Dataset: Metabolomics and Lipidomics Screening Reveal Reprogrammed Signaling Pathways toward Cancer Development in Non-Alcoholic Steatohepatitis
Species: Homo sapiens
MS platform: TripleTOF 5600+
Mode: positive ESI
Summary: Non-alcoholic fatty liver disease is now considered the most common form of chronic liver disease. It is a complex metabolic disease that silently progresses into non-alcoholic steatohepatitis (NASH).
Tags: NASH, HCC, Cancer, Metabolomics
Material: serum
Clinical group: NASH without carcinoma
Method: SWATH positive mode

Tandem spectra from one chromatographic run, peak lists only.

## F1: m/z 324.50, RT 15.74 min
# Large (25-100%)
307.2476 312.3253 314.3419 59.0498 173.1540 112.8960
# Medium (5-25%)
308.2559 115.1089 312.2064 313.3305 317.1202 98.9841 320.2877 319.1606 114.8925 309.1570 301.1462 267.2159 308.1870 263.2170 315.3467 197.9246

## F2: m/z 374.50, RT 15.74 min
# Large (25-100%)
370.2950 358.2956 371.3003
# Medium (5-25%)
85.0274 359.2994 149.0231 311.2198 372.3015 105.0686
# Small (0-5%)
299.2220 333.1743 268.2646 351.1890 302.1918 60.0799 312.2271 363.1476 129.0545 354.2399 368.2854 293.1858 363.2490

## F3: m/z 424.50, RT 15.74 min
# Large (25-100%)
417.2622 414.2122 418.2654 409.1628
# Medium (5-25%)
257.0719 415.2126 421.2293 376.2620 419.2692 411.1419 387.1771 412.3068 185.1171 315.2557 408.2414 409.2788 119.0833 422.2403 112.8933 421.3101 419.2090 401.2050

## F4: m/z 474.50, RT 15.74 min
# Large (25-100%)
468.3089 184.0745 469.3140
# Medium (5-25%)
450.3011 104.1077 467.1341 470.3124 429.3007 445.1151 341.0165 453.1664 429.0921
# Small (0-5%)
431.2199 451.3011 287.2011 221.0861 285.2463 455.2265 469.1687 451.1613 467.2781 463.2369

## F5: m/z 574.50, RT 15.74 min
# Large (25-100%)
553.2755 563.3373 564.3564 556.4119 567.1546 565.3390 551.1906 554.3027 557.2742 551.3035 555.2985 357.2784 572.2916 558.2794 556.2768 561.3205 561.3773 521.1974 569.1954 572.3524 559.2828 568.1568

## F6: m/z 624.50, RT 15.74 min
# Large (25-100%)
610.1826 355.0694 611.1848 612.1814 601.3220 603.3408 613.3135 615.2968 613.1956 617.4472 622.3744 615.4443
# Medium (5-25%)
356.0696 616.1723 616.4589 604.3060 281.0508 221.0836 622.1526 619.4834 621.3635 496.2724

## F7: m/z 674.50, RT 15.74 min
# Large (25-100%)
659.3169 660.3210
# Medium (5-25%)
429.0930 341.0198 669.2247 661.3267 657.3503 430.0951 355.0688 651.2940 667.3116 506.2615 663.3674 656.2634 655.3568 672.3513 671.3465 652.3053 670.3976 653.2502 668.3800 442.3000

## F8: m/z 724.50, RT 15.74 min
# Large (25-100%)
710.3911 562.3771 713.3301 722.4496 184.0731 717.3554 709.4482 715.3290 713.4034 708.4077 716.4072 707.4543 701.3355 711.4301 703.2938 714.3568 709.2972 711.3577 493.3503 702.3713 595.3643 720.4559

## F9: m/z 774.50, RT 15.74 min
# Large (25-100%)
758.5723 184.0743 759.5621 769.3073 763.4007 764.3812 760.5823
# Medium (5-25%)
765.3461 760.2250 770.2984 729.3043 753.4655 758.2178 759.2195 754.4125 604.4318 771.2994 506.2643 755.3575 755.4258 765.4091 761.5920

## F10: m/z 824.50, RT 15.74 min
# Large (25-100%)
818.4186 822.5391 820.4709 821.4414 817.3857 814.3223 819.4403 806.5898 810.5953 805.6477 822.4351 800.5496 805.4766 808.5755 803.3920
# Medium (5-25%)
416.2060 336.6922 820.4191 425.1302 807.4996 808.4034 806.4770

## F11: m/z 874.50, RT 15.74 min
# Large (25-100%)
860.3209 867.5034 857.4029 864.5148 869.3702 857.3004 506.2550 855.1179 853.1987 869.4808 866.4664 861.2241 857.5726 865.5135 490.2919 416.2124 868.4504 856.1896 851.3087 854.4284 872.5420 865.1541

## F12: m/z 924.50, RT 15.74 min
# Large (25-100%)
416.2133 908.5515 702.3502 915.5083 909.4683 914.2029 506.2672 919.4731 922.0566 913.9854 912.5447 910.2309 922.3943 919.9764 916.4804 915.4306 692.3586 912.9839 645.3251 768.3117 921.4941 796.4144
